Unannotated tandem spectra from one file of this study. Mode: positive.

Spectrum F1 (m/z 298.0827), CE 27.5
(298.0834, 100)
(270.0887, 61)
(181.0499, 13)
(227.0701, 12)
(255.0651, 10)
(165.0183, 9)
(135.0441, 5)
(269.0810, 5)
(138.0313, 4)
(153.0183, 4)
(271.0925, 4)
(243.0651, 3)
(132.0574, 3)
(256.0717, 2)

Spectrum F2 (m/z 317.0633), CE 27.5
(317.0628, 100)
(85.0291, 18)
(155.0468, 16)
(119.0189, 16)
(257.0152, 15)
(69.0343, 12)
(173.0300, 12)
(227.0689, 12)
(131.0192, 12)
(207.0345, 11)
(101.0087, 10)
(161.0300, 10)
(219.0165, 9)
(236.0725, 9)

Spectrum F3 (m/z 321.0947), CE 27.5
(279.0924, 100)
(261.0819, 79)
(221.0507, 62)
(171.0503, 47)
(119.0192, 47)
(155.0189, 46)
(101.0088, 45)
(159.0503, 40)
(131.0190, 36)
(173.0296, 31)
(133.0346, 29)
(189.0608, 28)
(115.0243, 26)
(161.0295, 25)

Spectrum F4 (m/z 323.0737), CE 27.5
(323.0738, 100)
(162.1129, 13)
(119.0194, 12)
(161.0299, 11)
(161.1001, 9)
(173.0295, 9)
(157.0347, 8)
(101.0089, 7)
(224.9567, 7)
(143.0194, 7)
(221.0333, 7)
(85.0297, 6)
(84.0816, 6)
(247.0667, 5)

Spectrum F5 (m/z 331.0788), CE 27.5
(98.9847, 100)
(331.0779, 27)
(176.9894, 8)
(108.0812, 5)
(85.0291, 5)
(116.9952, 4)
(174.9924, 4)
(152.0706, 4)
(179.0336, 3)
(181.0498, 3)
(100.9891, 2)
(314.1238, 2)
(193.0500, 2)
(137.0599, 2)

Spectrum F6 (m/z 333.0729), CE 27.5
(333.0732, 100)
(318.0493, 2)
(290.0547, 2)
(95.0862, 1)

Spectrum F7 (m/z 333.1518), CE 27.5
(333.1518, 100)
(171.0995, 3)
(69.5627, 1)

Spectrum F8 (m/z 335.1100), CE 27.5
(293.1080, 100)
(143.0190, 78)
(161.0295, 54)
(275.0973, 50)
(173.0659, 35)
(185.0659, 35)
(155.0188, 30)
(221.0508, 28)
(101.0087, 28)
(119.0190, 25)
(131.0190, 23)
(56.9656, 22)
(205.0017, 19)
(203.0764, 19)

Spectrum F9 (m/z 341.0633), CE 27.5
(341.0659, 100)
(85.0288, 96)
(69.0343, 61)
(273.3246, 43)
(246.8660, 42)
(277.1198, 38)
(122.0717, 38)
(238.1750, 37)
(214.1687, 33)

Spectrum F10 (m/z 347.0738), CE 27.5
(347.0755, 100)
(143.0190, 8)
(84.0814, 4)
(123.0442, 4)
(119.0195, 4)
(101.0087, 3)
(70.0656, 2)

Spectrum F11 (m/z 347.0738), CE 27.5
(347.0737, 100)
(84.0813, 5)
(98.9758, 5)
(98.0971, 4)
(143.0186, 4)
(101.0084, 3)
(257.0195, 3)
(97.0291, 3)
(145.0344, 3)
(173.0297, 3)
(161.0302, 3)
(154.8988, 2)
(222.2427, 2)
(57.8921, 2)

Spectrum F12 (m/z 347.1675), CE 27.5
(347.1675, 100)
(185.0788, 1)
(203.0519, 1)

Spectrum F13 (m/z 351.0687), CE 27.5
(351.0686, 100)
(246.9258, 30)
(119.0193, 17)
(291.0924, 14)
(101.0088, 11)
(231.0353, 10)
(133.0342, 9)
(203.0400, 9)
(189.0604, 9)
(145.0348, 9)
(121.0166, 8)
(201.0607, 8)
(157.0349, 7)
(189.0245, 7)

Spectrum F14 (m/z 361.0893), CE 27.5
(361.0894, 100)
(258.9984, 3)
(216.9876, 3)
(137.0594, 2)
(289.0087, 2)
(85.0291, 2)
(270.9973, 2)
(69.0343, 2)
(96.0450, 2)
(234.9986, 2)
(113.0707, 2)
(163.8241, 2)
(107.9203, 1)
(119.0194, 1)

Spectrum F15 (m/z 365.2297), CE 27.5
(365.2304, 100)
(81.0706, 3)
(105.0701, 3)
(79.0548, 2)
(145.1017, 2)
(91.0547, 2)
(67.0550, 2)
(93.0705, 2)
(205.0838, 2)
(121.1013, 2)
(295.1515, 2)
(107.0858, 2)
(119.0859, 2)
(95.0859, 2)

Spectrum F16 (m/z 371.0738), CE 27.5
(371.0746, 100)
(85.0291, 50)
(71.0769, 40)
(137.0598, 29)
(155.0196, 26)
(69.0345, 25)

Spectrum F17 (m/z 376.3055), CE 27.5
(176.0787, 100)
(107.0859, 90)
(153.0908, 79)
(175.0757, 75)
(95.0864, 56)
(125.0963, 53)
(55.0550, 51)
(171.1017, 51)
(105.0705, 48)
(81.0707, 47)
(147.0796, 43)
(79.0550, 42)
(137.0597, 41)
(119.0855, 41)

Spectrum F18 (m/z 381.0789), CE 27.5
(381.0793, 100)
(219.0271, 4)
(184.2273, 4)
(93.9627, 3)
(147.1157, 3)
(266.9807, 3)
(216.8538, 3)

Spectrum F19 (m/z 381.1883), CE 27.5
(381.1878, 100)
(81.0705, 1)
(93.0704, 1)
(95.0860, 1)
(105.0704, 1)
(145.1013, 1)
(79.0551, 1)
(67.0549, 1)
(95.0497, 1)
(107.0857, 1)
(121.1012, 1)
(69.0706, 1)
(119.0859, 1)
(143.0856, 1)

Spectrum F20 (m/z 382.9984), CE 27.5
(98.9758, 100)
(277.0081, 76)
(258.9977, 57)
(116.9862, 50)
(134.9965, 13)
(56.9656, 7)
(278.0100, 6)
(240.9865, 5)
(259.9996, 5)
(301.0100, 4)
(282.9994, 4)
(71.9526, 2)
(234.9979, 1)
(382.9991, 1)

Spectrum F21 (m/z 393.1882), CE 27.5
(393.1881, 100)
(173.1326, 3)
(127.0755, 3)
(93.0705, 2)
(91.0547, 2)
(119.0864, 2)
(183.0659, 2)
(70.9519, 2)
(81.0705, 2)
(105.0703, 2)
(95.0496, 2)
(143.0855, 2)
(107.0861, 2)
(133.1015, 2)

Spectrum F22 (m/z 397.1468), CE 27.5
(397.1468, 100)
(249.0760, 1)
(85.0289, 1)
(137.0601, 1)
(69.0342, 1)
(93.0703, 1)
(177.0542, 1)
(235.0957, 1)
(105.0701, 1)
(109.0281, 1)
(111.0443, 1)
(235.0592, 1)

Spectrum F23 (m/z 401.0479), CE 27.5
(401.0483, 100)
(70.8993, 41)
(244.9973, 38)
(262.9856, 36)
(231.0656, 34)
(359.9933, 30)
(116.9869, 29)
(228.9803, 27)
(226.9861, 27)
(219.0183, 26)
(110.0604, 25)
(315.1757, 24)
(98.9757, 22)
(70.0658, 21)

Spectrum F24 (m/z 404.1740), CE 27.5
(253.0383, 100)
(98.9758, 92)
(235.0277, 67)
(116.9862, 64)
(404.1743, 62)
(137.0598, 50)
(134.9965, 28)
(226.1113, 19)
(56.9656, 18)
(344.1524, 9)
(276.0547, 9)
(244.1221, 8)
(122.0364, 6)
(268.1209, 5)

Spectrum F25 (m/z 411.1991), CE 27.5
(411.1986, 100)
(69.1422, 2)
(85.0290, 1)
(105.0702, 1)

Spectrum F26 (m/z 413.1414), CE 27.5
(413.1418, 100)
(69.6851, 2)
(203.0529, 1)

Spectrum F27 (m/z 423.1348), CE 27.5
(143.0190, 100)
(161.0296, 98)
(293.1081, 91)
(423.1345, 65)
(185.0659, 43)
(173.0660, 41)
(275.0975, 39)
(155.0189, 36)
(119.0192, 36)
(101.0088, 33)
(131.0190, 25)
(173.0297, 23)
(221.0506, 23)
(405.1235, 19)

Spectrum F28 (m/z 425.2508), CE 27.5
(425.2510, 100)
(69.9511, 1)
(165.0915, 1)
(93.0703, 1)
(105.0701, 1)

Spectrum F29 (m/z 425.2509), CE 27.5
(425.2513, 100)
(95.0862, 2)
(119.0858, 1)
(81.0705, 1)
(69.0705, 1)
(93.0703, 1)
(67.0550, 1)
(105.0705, 1)
(193.0487, 1)
(137.0600, 1)
(311.0936, 1)
(107.0858, 1)
(145.1004, 1)
(345.0605, 1)

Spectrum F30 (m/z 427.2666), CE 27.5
(427.2664, 100)
(69.4357, 2)
(248.0665, 1)

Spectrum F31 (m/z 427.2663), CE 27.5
(427.2665, 100)
(81.0706, 1)
(173.0785, 1)
(69.9520, 1)
(232.0708, 1)
(93.0704, 1)
(105.0703, 1)
(91.0550, 1)
(107.0858, 1)
(116.9863, 1)
(119.0857, 1)
(147.1165, 1)
(79.0549, 1)
(69.0705, 1)

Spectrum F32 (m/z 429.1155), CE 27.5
(429.1190, 100)
(136.0618, 7)
(109.0641, 4)
(86.9091, 4)
(411.1252, 4)
(133.8919, 3)
(65.9117, 3)
(249.0570, 3)
(143.0201, 3)
(56.9905, 3)

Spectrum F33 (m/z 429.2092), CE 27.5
(429.2089, 100)
(411.1620, 9)
(203.0527, 3)
(91.0581, 2)
(267.1204, 1)
(371.1685, 1)
(359.0290, 1)
(249.1102, 1)
(412.1657, 1)
(73.0475, 1)
(167.0560, 1)
(249.1463, 1)

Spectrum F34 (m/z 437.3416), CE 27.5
(95.0860, 100)
(81.0705, 91)
(119.0858, 81)
(437.3471, 71)
(107.0859, 65)
(67.0550, 60)
(105.0703, 59)
(121.1015, 53)
(93.0704, 53)
(133.1013, 51)
(203.1793, 48)
(201.1638, 46)
(109.1015, 43)
(145.1013, 43)

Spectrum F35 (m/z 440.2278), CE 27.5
(440.2329, 100)
(167.0704, 80)
(95.0862, 70)
(81.0705, 62)
(193.0857, 48)
(105.0702, 46)
(91.0545, 39)
(133.0649, 37)
(213.0433, 33)
(217.0723, 32)
(55.9243, 30)
(108.0512, 30)
(135.0803, 30)

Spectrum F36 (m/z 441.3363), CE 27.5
(237.1485, 100)
(441.3340, 55)
(121.1014, 25)
(139.1118, 23)
(95.0860, 22)
(107.0860, 20)
(109.1016, 20)
(93.0705, 19)
(81.0706, 19)
(149.1325, 17)
(137.0960, 15)
(167.1065, 15)
(135.1169, 12)
(123.1172, 12)

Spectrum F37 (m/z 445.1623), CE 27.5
(445.1628, 100)
(413.1416, 27)
(91.0578, 26)
(73.0474, 17)
(359.0270, 15)
(137.0594, 15)
(105.0704, 13)
(234.0866, 12)
(175.0376, 10)
(121.1014, 10)
(161.0606, 10)
(317.6574, 10)
(192.0400, 9)
(95.0860, 9)

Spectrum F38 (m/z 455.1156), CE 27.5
(112.8960, 100)
(455.1159, 80)
(212.8517, 5)
(214.8503, 2)
(94.9299, 1)
(381.0775, 1)

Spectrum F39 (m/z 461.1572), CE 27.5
(299.0911, 100)
(256.0729, 16)
(284.0677, 10)
(300.0945, 7)
(165.0912, 4)
(461.1536, 3)
(151.0752, 2)
(100.1124, 1)
(167.0336, 1)

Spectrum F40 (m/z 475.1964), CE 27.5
(95.0861, 100)
(93.0705, 96)
(119.0859, 93)
(81.0706, 93)
(313.1075, 92)
(107.0860, 92)
(105.0703, 91)
(91.0548, 79)
(81.0342, 78)
(79.0549, 76)
(67.0550, 71)
(121.1015, 68)
(109.1016, 65)
(149.0598, 63)

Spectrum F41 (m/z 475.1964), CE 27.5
(95.0861, 100)
(93.0705, 96)
(119.0859, 93)
(81.0706, 93)
(313.1075, 92)
(107.0860, 92)
(105.0703, 91)
(91.0548, 79)
(81.0342, 78)
(79.0549, 76)
(67.0550, 71)
(121.1015, 68)
(109.1016, 65)
(149.0598, 63)

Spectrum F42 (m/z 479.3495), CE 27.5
(479.3495, 100)
(69.2145, 2)
(81.0706, 1)
(303.0498, 1)

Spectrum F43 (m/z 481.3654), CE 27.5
(481.3633, 100)
(95.0862, 1)
(67.0550, 1)
(81.0706, 1)

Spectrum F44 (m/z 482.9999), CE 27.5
(316.9879, 100)
(458.9988, 79)
(440.9885, 68)
(298.9774, 62)
(274.9773, 60)
(256.9667, 28)
(232.9668, 17)
(460.0007, 13)
(317.9893, 12)
(250.9776, 11)
(441.9898, 11)
(416.9895, 9)
(301.0101, 9)
(292.9880, 9)

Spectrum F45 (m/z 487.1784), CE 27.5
(487.1786, 100)
(205.0471, 29)
(185.0422, 4)
(411.1254, 2)
(113.0215, 2)
(259.0796, 2)
(95.0108, 2)
(129.0549, 2)
(250.0811, 1)
(96.0187, 1)
(206.0514, 1)
(383.1296, 1)
(457.1686, 1)
(85.0291, 1)

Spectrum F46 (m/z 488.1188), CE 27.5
(206.0448, 100)
(178.0498, 65)
(121.0286, 41)
(132.0444, 7)
(85.0290, 3)
(139.0390, 3)
(81.0342, 3)
(207.0484, 3)
(265.0695, 2)
(69.0343, 2)
(97.0287, 2)
(179.0529, 2)
(65.0393, 2)
(95.0861, 2)

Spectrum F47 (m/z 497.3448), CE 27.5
(497.3449, 100)
(105.0705, 1)
(95.0862, 1)
(81.0705, 1)
(67.0551, 1)
(93.0706, 1)
(107.0861, 1)
(119.0859, 1)
(79.0549, 1)
(91.0549, 1)
(69.0706, 1)
(109.1015, 1)
(131.0861, 1)
(337.2219, 1)

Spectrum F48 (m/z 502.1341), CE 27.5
(135.0441, 100)
(206.0448, 87)
(178.0498, 64)
(132.0444, 10)
(207.0482, 4)
(95.0496, 3)
(136.0474, 3)
(53.0394, 3)
(153.0548, 3)
(79.0550, 2)
(123.0442, 2)
(179.0533, 2)
(137.0598, 2)
(81.0342, 2)

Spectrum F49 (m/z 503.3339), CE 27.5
(503.3338, 100)
(95.0861, 2)
(81.0705, 1)
(69.0707, 1)
(177.0546, 1)
(79.0548, 1)
(105.0701, 1)
(107.0859, 1)
(55.0550, 1)
(109.1013, 1)
(121.1017, 1)
(131.0858, 1)
(93.0704, 1)
(97.1015, 1)

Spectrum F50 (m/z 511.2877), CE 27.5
(511.2859, 100)
(81.0705, 1)
(203.0526, 1)
(493.3250, 1)
(95.0861, 1)
(185.0420, 1)
(259.0789, 1)
(67.0550, 1)
(451.3203, 1)

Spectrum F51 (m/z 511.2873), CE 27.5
(511.2854, 100)
(81.0705, 1)
(95.0860, 1)
(67.0551, 1)
(93.0702, 1)
(55.0549, 1)
(79.0548, 1)
(83.0860, 1)
(119.0854, 1)
(97.1014, 1)
(109.1011, 1)
(121.1010, 1)
(125.0957, 1)
(135.1166, 1)

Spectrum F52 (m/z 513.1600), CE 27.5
(181.0494, 100)
(140.0467, 5)
(199.0598, 5)
(325.0913, 5)
(65.0394, 5)
(81.0341, 5)
(85.0290, 4)
(110.0364, 3)
(171.0654, 3)
(153.0547, 3)
(155.0704, 2)
(343.1010, 2)
(125.0599, 2)
(182.0518, 2)

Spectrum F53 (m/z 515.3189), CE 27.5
(515.3182, 100)
(95.0860, 1)
(67.0549, 1)
(93.0703, 1)
(69.0706, 1)
(81.0705, 1)
(119.0855, 1)
(121.1013, 1)
(133.1011, 1)
(55.0550, 1)
(91.0548, 1)
(105.0701, 1)
(107.0861, 1)
(109.1015, 1)

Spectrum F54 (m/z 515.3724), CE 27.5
(469.3671, 100)
(515.3695, 96)
(119.0858, 56)
(95.0860, 54)
(189.1637, 48)
(107.0859, 43)
(201.1630, 40)
(133.1011, 38)
(93.0705, 37)
(81.0705, 36)
(105.0701, 32)
(145.1011, 30)
(147.1167, 27)
(135.1169, 25)

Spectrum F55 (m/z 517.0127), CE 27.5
(174.8963, 100)
(381.0804, 8)
(175.1184, 2)

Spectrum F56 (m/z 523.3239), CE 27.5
(523.3236, 100)
(81.0706, 2)
(95.0862, 2)
(67.0550, 1)
(93.0706, 1)
(79.0549, 1)
(107.0859, 1)
(119.0859, 1)
(55.0551, 1)
(69.0705, 1)
(91.0546, 1)
(121.1015, 1)
(105.0704, 1)
(83.0861, 1)

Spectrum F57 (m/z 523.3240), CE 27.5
(523.3246, 100)
(81.0709, 2)
(107.0860, 1)
(121.1016, 1)
(67.0550, 1)
(69.0708, 1)
(93.0705, 1)
(95.0864, 1)
(109.1018, 1)
(91.0548, 1)
(145.1018, 1)
(55.0551, 1)
(505.2999, 1)
(112.8512, 1)

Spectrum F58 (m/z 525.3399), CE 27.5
(525.3397, 100)
(81.0705, 1)
(507.3136, 1)
(67.0551, 1)
(369.2150, 1)

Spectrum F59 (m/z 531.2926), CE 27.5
(531.2919, 100)
(67.0549, 1)
(81.0705, 1)
(95.0854, 1)
(121.1015, 1)
(79.0550, 1)
(105.0701, 1)
(107.0857, 1)

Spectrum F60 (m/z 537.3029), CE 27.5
(537.3028, 100)
(203.0520, 1)
(299.0631, 1)

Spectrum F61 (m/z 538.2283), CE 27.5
(383.1487, 100)
(351.1222, 13)
(443.1689, 11)
(368.1254, 9)
(229.0858, 9)
(291.1010, 9)
(384.1520, 8)
(167.0706, 7)
(337.1071, 7)
(137.0599, 7)
(353.1025, 7)
(248.0832, 6)
(247.0959, 6)
(293.0817, 6)

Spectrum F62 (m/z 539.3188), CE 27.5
(539.3187, 100)
(67.0550, 2)
(81.0706, 2)
(95.0860, 1)
(93.0705, 1)
(55.0550, 1)
(83.0861, 1)
(91.0548, 1)
(109.1018, 1)
(57.0707, 1)
(79.0549, 1)
(69.0706, 1)
(97.1016, 1)
(109.0286, 1)

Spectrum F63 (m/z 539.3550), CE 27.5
(539.3557, 100)
(69.9488, 1)
(95.0863, 1)
(81.0706, 1)
(93.0705, 1)
(105.0703, 1)
(107.0858, 1)
(67.0550, 1)
(79.0549, 1)
(121.1016, 1)
(109.1018, 1)
(133.1017, 1)
(55.0551, 1)
(83.0863, 1)

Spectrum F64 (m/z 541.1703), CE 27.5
(135.0440, 100)
(153.0545, 5)
(95.0496, 4)
(79.0549, 3)
(53.0395, 3)
(107.0495, 2)
(167.0704, 2)
(92.0262, 2)
(105.0450, 2)
(123.0440, 1)
(257.0807, 1)
(136.0472, 1)
(269.0800, 1)
(255.0643, 1)

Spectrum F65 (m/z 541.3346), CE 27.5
(541.3344, 100)
(203.0528, 1)
(95.0860, 1)
(185.0428, 1)
(81.0707, 1)
(189.1642, 1)

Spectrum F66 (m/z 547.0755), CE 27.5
(377.0176, 100)
(395.0285, 32)
(359.0067, 11)
(340.9953, 7)
(433.0433, 6)
(415.0336, 5)
(378.0206, 5)
(153.0184, 5)
(400.0336, 5)
(303.0180, 2)
(123.0440, 2)
(487.0533, 2)
(199.1315, 2)
(396.0322, 2)

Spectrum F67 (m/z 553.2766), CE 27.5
(553.2733, 100)
(81.0703, 6)
(67.0548, 5)
(95.0857, 5)
(55.0550, 4)
(105.0699, 4)
(119.0854, 3)
(93.0703, 3)
(109.1012, 3)
(121.1010, 3)
(79.0547, 3)
(135.1171, 3)
(91.0544, 2)
(83.0858, 2)

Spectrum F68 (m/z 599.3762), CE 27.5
(599.3773, 100)
(67.0549, 1)
(81.0706, 1)
(181.0505, 1)
(119.0860, 1)
(288.1340, 1)
(243.1365, 1)
(79.0552, 1)
(93.0706, 1)
(167.0703, 1)
(91.0547, 1)
(95.0862, 1)
(121.1015, 1)
(133.1012, 1)

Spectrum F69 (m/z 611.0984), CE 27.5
(268.9462, 100)
(268.9825, 74)
(381.0797, 7)
(328.9586, 5)
(164.9359, 5)
(224.9475, 4)
(69.0503, 4)
(286.9464, 4)
(69.0546, 4)
(182.9368, 4)
(304.9583, 3)
(326.9793, 3)
(134.9609, 3)
(178.9509, 3)

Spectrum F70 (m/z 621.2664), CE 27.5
(621.2659, 100)
(426.1643, 3)
(204.0391, 1)
(411.1400, 1)
(213.0887, 1)
(229.0833, 1)
(189.0516, 1)
(203.0676, 1)
(163.0392, 1)
(216.0759, 1)
(427.1704, 1)
(273.1098, 1)

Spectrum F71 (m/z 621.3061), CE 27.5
(311.0912, 100)
(281.0809, 15)
(589.2795, 10)
(179.0338, 8)
(312.0947, 7)
(121.0286, 4)
(133.0646, 3)
(197.0448, 3)
(149.0233, 2)
(571.2727, 2)
(135.0441, 2)
(299.0916, 2)
(296.0676, 2)
(268.0723, 2)

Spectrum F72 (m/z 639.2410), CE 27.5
(639.2379, 100)
(189.0522, 63)
(414.1645, 56)
(203.0679, 19)
(415.1704, 14)
(217.0836, 12)
(609.2285, 7)
(301.0698, 5)
(204.0755, 4)
(399.1423, 4)
(413.1556, 2)
(190.0557, 2)
(69.8860, 2)
(233.0786, 2)

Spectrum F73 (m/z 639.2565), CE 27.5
(639.2539, 100)
(81.0705, 5)
(95.0861, 4)
(67.0549, 4)
(91.0546, 3)
(69.0709, 3)
(121.1014, 3)
(79.0549, 2)
(109.1012, 2)
(93.0706, 2)
(123.1172, 2)
(137.0600, 2)
(548.9429, 2)
(105.0704, 2)

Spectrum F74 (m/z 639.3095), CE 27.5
(249.1573, 100)
(413.1418, 18)
(250.1604, 5)
(205.0471, 1)
(153.0183, 1)

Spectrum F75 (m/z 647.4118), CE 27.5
(647.4119, 100)
(585.4111, 5)
(203.0521, 1)
(67.0549, 1)
(586.4149, 1)
(81.0706, 1)
(629.4000, 1)
(55.0551, 1)
(532.4084, 1)
(79.0552, 1)

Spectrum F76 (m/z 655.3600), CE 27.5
(655.3596, 100)
(313.2722, 2)
(611.3691, 1)
(239.2377, 1)
(57.0706, 1)
(81.0705, 1)
(71.0862, 1)

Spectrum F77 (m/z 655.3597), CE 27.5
(655.3600, 100)
(95.0864, 2)
(81.0706, 2)
(491.3142, 2)
(67.0550, 1)
(105.0704, 1)
(93.0705, 1)
(107.0862, 1)
(69.0707, 1)
(79.0549, 1)
(121.1018, 1)
(611.3665, 1)
(55.0551, 1)
(91.0545, 1)

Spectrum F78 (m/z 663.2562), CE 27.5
(351.1203, 100)
(335.1252, 95)
(469.3314, 37)
(177.0547, 16)
(663.2574, 13)
(352.1239, 7)
(145.0285, 7)
(336.1289, 7)
(334.1180, 6)
(119.0842, 5)
(189.1638, 5)
(95.0845, 5)
(107.0843, 5)
(185.0577, 5)

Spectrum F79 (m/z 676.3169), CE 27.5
(167.0703, 100)
(151.0391, 37)
(285.1331, 18)
(211.0965, 12)
(193.0860, 6)
(168.0738, 4)
(169.0497, 4)
(267.1232, 3)
(313.0923, 3)
(123.0442, 3)
(295.0809, 2)
(149.0599, 2)
(209.0804, 2)
(181.0856, 2)

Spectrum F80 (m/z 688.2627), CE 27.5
(193.0860, 100)
(137.0597, 21)
(105.0703, 18)
(211.0965, 17)
(133.0648, 16)
(165.0911, 16)
(150.0677, 7)
(194.0901, 5)
(79.0550, 4)
(147.0436, 3)
(179.0704, 3)
(315.0891, 3)
(118.0415, 3)
(91.0544, 2)

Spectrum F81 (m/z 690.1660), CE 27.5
(181.0495, 100)
(199.0601, 10)
(171.0652, 8)
(140.0468, 6)
(325.0916, 5)
(343.1018, 4)
(81.0341, 4)
(182.0531, 4)
(138.0311, 3)
(125.0599, 3)
(153.0181, 3)
(167.0701, 3)
(95.0497, 3)
(155.0703, 3)

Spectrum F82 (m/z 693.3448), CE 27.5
(693.3433, 100)
(93.0703, 2)
(81.0706, 2)
(67.0549, 1)
(95.0859, 1)
(55.0550, 1)
(107.0856, 1)
(133.1011, 1)
(69.0705, 1)
(79.0548, 1)
(595.4709, 1)
(109.9807, 1)
(139.0074, 1)
(569.5087, 1)

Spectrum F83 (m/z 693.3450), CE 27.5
(693.3404, 100)
(81.0705, 1)
(79.0549, 1)
(95.0859, 1)
(55.0550, 1)
(67.0551, 1)
(69.0705, 1)
(91.0549, 1)

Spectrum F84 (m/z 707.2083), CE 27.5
(245.0506, 100)
(365.0928, 41)
(185.0295, 34)
(425.1137, 33)
(143.0190, 19)
(173.0296, 18)
(161.0295, 16)
(275.0611, 15)
(263.0611, 15)
(197.0295, 14)
(119.0192, 12)
(203.0398, 11)
(305.0717, 11)
(155.0189, 9)

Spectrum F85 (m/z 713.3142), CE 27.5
(641.2934, 100)
(713.3123, 31)
(642.2988, 16)
(612.2914, 15)
(501.1706, 7)
(644.2795, 7)
(557.2338, 6)
(67.0552, 6)
(429.1506, 5)
(91.0550, 5)
(95.0860, 5)
(479.2419, 5)
(93.0705, 4)
(317.0620, 4)

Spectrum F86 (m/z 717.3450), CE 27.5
(717.3450, 100)
(81.0707, 1)
(93.0705, 1)
(95.0862, 1)
(79.0549, 1)
(91.0546, 1)
(109.1016, 1)
(67.0551, 1)
(107.0859, 1)
(69.0707, 1)
(119.0861, 1)
(105.0705, 1)
(323.7240, 1)
(452.2970, 1)

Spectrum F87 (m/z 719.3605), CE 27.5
(719.3602, 100)
(69.9859, 2)
(81.0706, 2)
(67.0550, 2)
(95.0861, 2)
(55.0550, 1)
(83.0859, 1)
(93.0704, 1)
(109.1014, 1)
(69.0704, 1)
(79.0551, 1)
(105.0707, 1)
(107.0861, 1)
(97.0655, 1)

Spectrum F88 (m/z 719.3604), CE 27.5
(719.3598, 100)
(67.0549, 4)
(95.0860, 3)
(81.0707, 3)
(79.0547, 3)
(69.0706, 3)
(93.0708, 2)
(55.0551, 2)
(105.0699, 2)
(91.0549, 2)
(107.0859, 2)
(121.1013, 2)
(348.6699, 1)
(109.1018, 1)

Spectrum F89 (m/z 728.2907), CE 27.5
(351.1225, 100)
(411.1434, 68)
(319.0960, 44)
(379.1179, 33)
(276.0781, 29)
(291.1016, 17)
(323.1273, 14)
(352.1267, 14)
(277.0857, 11)
(249.0913, 10)
(383.1493, 10)
(231.0802, 10)
(320.1031, 10)
(265.0858, 9)

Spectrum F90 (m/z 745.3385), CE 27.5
(745.3411, 100)
(285.1016, 2)
(485.1704, 2)
(81.0342, 2)
(81.0706, 2)
(107.0859, 2)
(93.0705, 1)
(105.0704, 1)
(67.0551, 1)
(727.3500, 1)
(55.0551, 1)
(79.0550, 1)
(91.0551, 1)
(119.0862, 1)

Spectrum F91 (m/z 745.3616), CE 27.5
(641.3138, 100)
(745.3589, 14)
(642.3176, 13)
(413.1782, 12)
(469.2045, 8)
(109.0996, 6)
(67.0536, 5)
(85.0274, 4)
(97.0271, 4)
(61.0279, 3)
(91.0378, 3)
(81.0325, 2)
(81.0689, 2)
(73.0276, 2)

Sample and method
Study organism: Callistemon rigidus
MS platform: Q Exactive
Dataset: Reference metabolome of Callistemon rigidus, several tissues, redundant spectra removed
